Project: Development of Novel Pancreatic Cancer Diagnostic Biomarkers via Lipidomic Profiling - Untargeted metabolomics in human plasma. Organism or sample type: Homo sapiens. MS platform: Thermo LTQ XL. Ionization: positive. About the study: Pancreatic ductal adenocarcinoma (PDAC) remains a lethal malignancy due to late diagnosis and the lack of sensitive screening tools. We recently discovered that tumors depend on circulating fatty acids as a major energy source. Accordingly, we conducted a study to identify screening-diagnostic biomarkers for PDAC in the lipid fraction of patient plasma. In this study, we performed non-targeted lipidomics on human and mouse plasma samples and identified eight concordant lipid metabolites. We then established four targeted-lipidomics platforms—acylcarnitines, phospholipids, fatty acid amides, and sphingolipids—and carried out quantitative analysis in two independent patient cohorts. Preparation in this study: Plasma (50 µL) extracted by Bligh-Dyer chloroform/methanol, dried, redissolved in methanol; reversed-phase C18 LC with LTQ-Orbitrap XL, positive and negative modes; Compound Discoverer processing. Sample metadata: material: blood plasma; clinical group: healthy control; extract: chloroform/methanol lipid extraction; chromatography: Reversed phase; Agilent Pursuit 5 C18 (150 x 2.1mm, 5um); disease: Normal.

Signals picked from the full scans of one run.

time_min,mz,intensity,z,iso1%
0.41,185.116,3.8e5,-,-
0.71,280.161,4.2e5,-,-
0.72,191.022,4.6e5,-,-
0.79,185.116,4.0e5,-,-
0.94,185.117,3.7e5,-,-
1.03,199.168,4.7e5,-,-
1.05,185.116,3.7e5,-,-
1.06,121.122,3.8e7,-,-
1.06,62.068,5.8e5,-,-
1.09,138.906,1.2e6,-,-
1.09,140.903,8.3e5,-,-
1.10,80.947,1.9e6,-,-
1.10,96.921,9.2e5,-,-
1.11,203.052,9.1e6,-,-
1.11,114.066,1.5e6,-,-
1.12,116.070,1.9e6,-,-
1.13,118.086,3.2e6,-,-
1.13,83.046,6.7e6,-,-
1.15,156.041,1.0e6,-,-
1.16,281.171,2.8e6,-,-
1.16,216.922,1.5e6,-,-
1.19,140.067,2.2e6,-,-
1.22,158.963,3.5e6,-,-
1.22,301.140,3.2e6,-,-
1.22,219.025,3.1e6,-,-
1.22,226.950,3.1e6,-,-
1.25,242.924,1.5e6,-,-
1.25,90.976,3.6e6,-,-
1.26,106.950,1.1e6,-,-
1.26,135.002,1.1e6,-,-
1.27,157.083,1.6e6,-,-
1.31,132.101,8.0e6,-,-
1.33,166.085,2.7e6,-,-
1.35,245.135,2.0e6,-,-
1.37,414.213,9.3e5,-,-
1.38,145.016,1.5e6,-,-
1.46,135.101,7.4e5,-,-
1.50,229.140,4.0e6,-,-
1.50,207.158,3.9e6,-,-
1.51,224.185,1.6e6,-,-
1.53,359.202,1.9e6,-,-
1.53,391.229,1.5e6,-,-
1.65,405.244,9.0e5,-,-
1.73,376.258,5.2e7,1,22
1.73,393.284,2.8e7,1,23
1.73,103.111,1.7e7,-,-
1.73,398.239,1.2e7,1,22
1.73,61.064,1.0e7,-,-
1.73,79.075,3.8e6,-,-
1.81,121.122,3.5e7,1,7
1.81,104.114,1.1e6,-,-
1.97,286.143,9.5e5,-,-
1.98,121.122,3.3e7,-,-
1.99,189.096,4.9e5,-,-
2.08,205.074,1.5e6,-,-
2.08,135.101,1.1e6,-,-
2.08,316.247,8.5e5,-,-
2.08,260.193,6.0e5,-,-
2.14,189.096,4.9e5,-,-
2.25,260.236,3.1e6,1,19
2.46,199.168,6.3e5,-,-
2.51,189.096,4.1e5,-,-
2.52,157.083,7.6e5,-,-
2.52,83.046,5.9e5,-,-
2.63,185.117,4.5e5,-,-
2.66,274.273,6.3e5,-,-
2.74,185.116,4.6e5,-,-
2.74,280.161,7.4e5,-,-
2.82,288.288,3.6e6,1,14
2.86,290.283,7.6e5,-,-
2.90,313.142,1.3e6,-,-
2.90,259.189,1.6e7,-,-
2.90,281.171,6.1e6,-,-
2.90,276.216,1.4e6,-,-
2.90,185.116,1.2e6,-,-
2.91,260.197,2.4e6,-,-
2.92,260.236,3.2e6,-,-
2.95,301.140,5.4e6,1,15
2.95,149.023,2.3e6,-,-
2.96,279.158,9.2e6,1,17
2.96,205.085,2.4e6,-,-
3.00,205.074,7.6e5,-,-
3.07,415.291,2.3e6,-,-
3.08,393.310,3.6e7,1,25
3.08,288.288,2.5e6,-,-
3.14,290.283,4.0e6,1,21
3.16,205.084,1.1e6,-,-
3.16,205.076,6.9e5,-,-
3.18,352.305,1.1e6,-,-
3.25,273.205,8.3e5,-,-
3.30,199.168,9.3e6,1,13
3.30,287.220,8.0e6,1,17
3.30,309.202,6.6e6,1,17
3.30,304.247,5.6e6,1,18
3.30,111.116,2.1e6,-,-
3.32,280.161,8.7e5,-,-
3.39,329.257,7.8e5,-,-
3.43,260.192,6.5e5,-,-
3.49,490.288,7.1e5,-,-
3.50,468.306,2.7e6,1,24
3.51,542.322,6.1e5,-,-
3.54,285.241,6.6e5,-,-
3.55,518.322,6.8e5,-,-
3.55,304.247,6.1e5,-,-
3.60,121.122,2.6e7,-,-
3.63,494.322,2.5e6,-,-
3.63,516.303,6.2e5,-,-
3.65,495.325,6.9e5,-,-
3.70,228.231,6.5e5,-,-
3.73,316.319,1.4e6,-,-
3.73,568.337,1.3e6,-,-
3.75,544.337,2.5e6,1,30
3.80,520.337,2.0e7,1,27
3.80,542.319,1.2e6,-,-
3.84,478.291,1.4e6,-,-
3.85,288.267,1.1e6,-,-
3.90,214.252,1.6e6,-,-
3.92,301.140,9.8e5,-,-
3.92,149.022,6.1e5,-,-
3.92,281.171,5.6e5,-,-
3.92,260.192,4.9e5,-,-
3.94,518.319,1.7e6,-,-
3.94,546.353,8.7e5,-,-
4.01,496.337,3.1e7,1,26
4.01,115.224,3.1e5,-,-
4.04,270.278,4.9e5,-,-
4.04,454.290,4.7e5,-,-
4.08,242.247,6.5e5,-,-
4.10,522.353,1.4e7,1,27
4.11,544.335,1.3e6,-,-
4.11,480.307,7.5e5,-,-
4.13,230.247,7.3e6,1,15
4.13,372.309,1.2e6,-,-
4.15,316.319,2.0e6,-,-
4.15,318.314,2.0e6,-,-
4.18,480.343,4.6e6,-,-
4.20,256.262,8.6e6,1,17
4.20,365.301,1.7e6,-,-
4.23,325.309,5.6e6,1,22
4.23,343.319,3.2e6,-,-
4.23,510.353,2.5e6,-,-
4.23,283.262,8.3e5,-,-
4.27,482.358,6.1e6,1,23
4.29,282.278,7.2e6,1,19
4.29,269.225,2.2e6,-,-
4.30,228.231,2.1e7,1,16
4.30,279.158,3.7e6,-,-
4.30,270.278,3.6e6,-,-
4.33,353.265,1.1e6,-,-
4.34,508.374,1.7e6,-,-
4.37,283.273,2.1e6,-,-
4.37,284.293,2.1e6,-,-
4.37,301.140,1.4e6,-,-
4.37,281.171,7.5e5,-,-
4.39,374.324,8.5e5,-,-
4.40,546.350,4.7e6,1,28
4.43,524.368,1.4e7,1,29
4.49,298.309,1.7e7,1,20
4.53,325.309,1.0e6,-,-
4.55,270.278,2.2e7,1,18
4.55,242.247,5.8e6,-,-
4.55,279.158,4.3e6,-,-
4.55,292.260,1.2e6,-,-
4.56,324.325,1.4e6,-,-
4.59,301.140,1.2e6,-,-
4.64,413.264,8.8e6,1,25
4.64,284.293,5.0e6,-,-
4.64,306.275,2.8e6,-,-
4.66,424.340,2.4e6,-,-
4.67,149.023,3.0e6,-,-
4.67,167.033,1.1e6,-,-
4.68,391.282,3.0e7,1,25
4.70,473.316,2.8e6,-,-
4.71,310.309,5.3e6,-,-
4.71,371.314,4.4e6,-,-
4.72,332.291,1.8e6,-,-
4.73,393.296,1.7e6,-,-
4.73,381.296,1.4e6,-,-
4.75,312.325,4.0e6,-,-
4.77,298.309,3.0e6,-,-
4.78,256.262,5.4e7,1,19
4.80,284.293,9.0e5,-,-
4.80,301.139,9.5e5,-,-
4.80,325.309,6.5e5,-,-
4.80,281.171,6.5e5,-,-
4.83,336.325,1.6e6,-,-
4.83,244.262,1.1e6,-,-
4.83,230.247,7.1e5,-,-
4.84,311.304,1.8e6,-,-
4.85,135.101,5.4e5,-,-
4.87,219.173,6.0e5,-,-
4.91,271.281,4.8e5,-,-
4.94,371.314,3.5e5,-,-
4.95,326.340,1.0e7,1,24
4.99,104.114,4.3e5,-,-
5.03,298.309,2.2e7,1,21
5.03,270.278,5.4e6,1,18
5.03,282.278,9.8e5,-,-
5.03,419.314,5.1e5,-,-
5.04,320.291,1.2e6,-,-
5.06,352.356,1.5e6,-,-
5.06,312.325,1.3e6,-,-
5.06,340.356,7.5e5,-,-
5.08,281.171,5.6e5,-,-
5.10,407.384,2.0e6,-,-
5.10,135.101,5.2e5,-,-
5.14,360.322,3.9e6,1,25
5.16,338.340,2.3e7,1,24
5.17,435.358,2.4e7,1,27
5.17,457.339,2.8e6,-,-
5.17,323.233,2.2e6,-,-
5.17,98.984,1.3e6,-,-
5.24,340.355,4.8e6,1,23
5.25,362.338,8.1e5,-,-
5.27,284.293,4.6e7,1,20
5.27,366.321,1.5e6,-,-
5.35,298.309,1.3e6,-,-
5.36,354.371,5.9e5,-,-
5.36,391.282,6.2e5,-,-
5.36,205.085,5.7e5,-,-
5.37,340.320,8.7e5,-,-
5.40,149.022,8.3e5,-,-
5.40,372.291,7.4e5,-,-
5.40,135.101,4.9e5,-,-
5.40,260.192,4.4e5,-,-
5.40,325.308,4.1e5,-,-
5.40,301.140,1.3e6,-,-
5.40,281.171,8.0e5,-,-
5.40,280.161,4.6e5,-,-
5.48,400.340,1.1e6,-,-
5.53,308.293,2.1e6,-,-
5.54,209.051,4.7e5,-,-
5.57,242.283,8.8e6,1,17
5.60,429.371,2.4e6,1,30
5.61,586.435,5.6e5,-,-
5.62,396.418,5.0e5,-,-
5.65,340.356,5.1e5,-,-
5.66,258.278,3.2e7,1,17
5.70,122.125,8.4e5,-,-
5.70,104.114,3.7e5,-,-
5.73,675.541,2.1e6,1,37
5.78,426.356,5.8e5,-,-
5.84,701.556,1.6e6,1,43
5.84,312.324,4.2e5,-,-
5.86,442.352,1.9e6,1,22
5.92,494.563,5.6e5,-,-
5.92,205.085,3.0e5,-,-
5.93,157.083,2.5e5,-,-
5.93,149.022,3.6e5,-,-
5.93,260.192,2.7e5,-,-
5.94,195.035,3.4e5,-,-
5.98,730.535,5.5e5,-,-
6.00,689.557,5.2e5,-,-
6.04,185.092,2.7e5,-,-
6.04,143.045,2.0e5,-,-
6.07,756.551,3.3e5,-,-
6.07,83.046,2.1e5,-,-
6.07,368.351,2.5e5,-,-
6.13,780.551,4.9e5,1,50
6.18,199.168,1.4e5,-,-
6.20,782.567,5.4e5,1,44
6.24,756.551,1.6e5,-,-
6.28,663.451,7.0e5,1,44
6.29,703.572,3.3e6,1,41
6.39,806.565,5.9e5,1,51
6.41,379.352,2.4e6,1,21
6.41,209.050,1.2e5,-,-
6.41,732.551,1.2e5,-,-
6.45,431.386,1.1e5,-,-
6.48,782.567,1.0e6,1,44
6.56,759.570,6.2e5,1,26
6.58,758.566,1.4e6,-,-
6.73,260.192,1.2e5,-,-
6.75,143.045,1.9e5,-,-
6.76,258.278,1.9e6,1,17
6.76,185.092,3.1e5,-,-
6.76,272.293,2.1e5,-,-
6.76,195.035,1.4e5,-,-
6.76,83.046,2.8e5,-,-
6.76,766.571,1.5e5,-,-
6.78,429.370,2.4e5,-,-
6.86,281.171,2.3e5,-,-
6.87,452.480,3.6e5,-,-
6.87,301.139,3.2e5,-,-
6.88,784.581,1.3e6,1,50
6.89,792.586,3.4e5,-,-
6.91,810.597,3.9e5,-,-
6.92,742.570,1.6e6,1,46
6.94,369.349,4.1e6,1,29
6.95,773.584,2.9e5,-,-
6.96,768.587,2.1e6,1,49
6.97,772.581,6.0e5,-,-
7.00,794.602,6.5e5,1,51
7.00,279.157,7.6e5,-,-
7.00,272.293,3.7e5,-,-
7.00,301.139,2.7e5,-,-
7.01,731.602,3.1e5,-,-
7.01,209.050,2.2e5,-,-
7.05,734.566,2.0e5,-,-
7.07,834.597,1.9e5,-,-
7.15,760.582,1.1e6,1,44
7.20,199.168,1.1e5,-,-
7.23,810.596,5.9e5,1,49
7.26,143.045,2.7e5,-,-
7.26,157.060,9.8e4,-,-
7.27,185.092,3.9e5,-,-
7.27,115.014,1.5e5,-,-
7.39,786.598,1.1e6,1,48
7.50,143.045,2.9e5,-,-
7.51,185.092,4.1e5,-,-
7.52,83.046,2.9e5,-,-
7.52,421.399,2.6e5,-,-
7.54,301.140,7.5e5,-,-
7.55,157.083,2.5e5,-,-
7.56,149.022,2.6e5,-,-
7.64,812.613,4.3e5,1,50
7.66,104.114,1.9e5,-,-
7.74,480.512,2.2e6,1,35
7.76,272.293,3.7e5,-,-
7.76,259.281,3.6e5,-,-
7.76,636.553,3.6e5,-,-
7.76,195.035,2.9e5,-,-
7.78,259.189,2.0e6,-,-
7.78,279.158,1.8e6,1,14
7.78,391.282,3.1e5,-,-
7.81,135.101,3.6e5,-,-
7.81,260.192,3.3e5,-,-
7.81,205.085,3.2e5,-,-
7.83,149.022,4.4e5,-,-
7.84,796.618,3.0e5,-,-
7.89,115.014,3.7e5,-,-
7.94,759.634,5.6e5,1,46
8.02,115.014,2.7e5,-,-
8.04,788.613,3.5e5,-,-
8.06,482.951,2.8e5,-,-
8.10,270.314,3.7e6,1,19
8.14,83.046,3.6e5,-,-
8.15,785.649,2.7e5,-,-
8.16,811.666,3.9e5,-,-
8.23,482.951,3.0e5,-,-
8.38,286.309,2.4e7,1,20
8.39,149.022,4.0e5,-,-
8.64,647.456,7.3e5,-,-
8.74,508.543,3.9e6,1,36
8.78,83.046,6.9e5,-,-
8.83,149.022,3.7e5,-,-
8.88,258.278,3.7e6,1,18
8.88,301.140,2.4e6,1,18
8.88,279.158,1.7e6,-,-
8.88,281.171,1.5e6,-,-
8.88,157.083,6.2e5,-,-
9.00,463.446,6.6e6,1,28
9.08,787.666,5.4e5,1,55
9.08,813.682,4.3e5,-,-
9.20,205.085,2.5e5,-,-
9.39,205.085,2.8e5,-,-
9.45,115.014,2.9e5,-,-
9.49,536.574,3.2e5,-,-
9.54,369.350,5.4e5,-,-
9.64,258.278,3.2e6,1,19
9.65,115.014,3.1e5,-,-
9.74,122.125,4.6e5,-,-
9.81,391.282,3.0e5,-,-
9.88,135.101,3.5e5,-,-
9.88,205.085,3.4e5,-,-
10.01,287.312,1.6e6,-,-
10.08,286.309,8.8e6,-,-
10.09,536.574,2.1e6,1,40
10.18,157.083,6.3e5,-,-
10.24,122.125,4.1e5,-,-
10.27,302.143,4.4e5,-,-
10.30,205.085,3.6e5,-,-
10.30,135.101,3.4e5,-,-
10.52,815.697,3.5e5,-,-
10.81,650.642,3.3e5,-,-
10.83,672.624,2.9e5,-,-
10.96,135.101,3.2e5,-,-
11.11,135.101,3.2e5,-,-
11.12,391.282,3.8e5,-,-
11.12,122.125,3.7e5,-,-
11.12,158.963,3.3e5,-,-
11.28,205.085,3.7e5,-,-
11.38,158.963,3.4e5,-,-
11.40,157.082,7.2e5,-,-
11.43,122.125,3.5e5,-,-
11.58,287.312,1.7e6,-,-
11.62,286.309,8.9e6,-,-
11.83,157.082,6.8e5,-,-
11.94,205.085,3.5e5,-,-
12.05,391.282,3.3e5,-,-
12.08,522.558,4.7e5,-,-
12.13,157.061,3.7e5,-,-
12.17,391.283,3.6e5,-,-
12.24,158.963,3.8e5,-,-
12.26,100.998,3.6e5,-,-
12.28,157.079,7.2e5,-,-
12.31,157.061,3.5e5,-,-
12.31,157.067,3.4e5,-,-
12.35,309.202,4.4e5,-,-
12.35,391.282,3.5e5,-,-
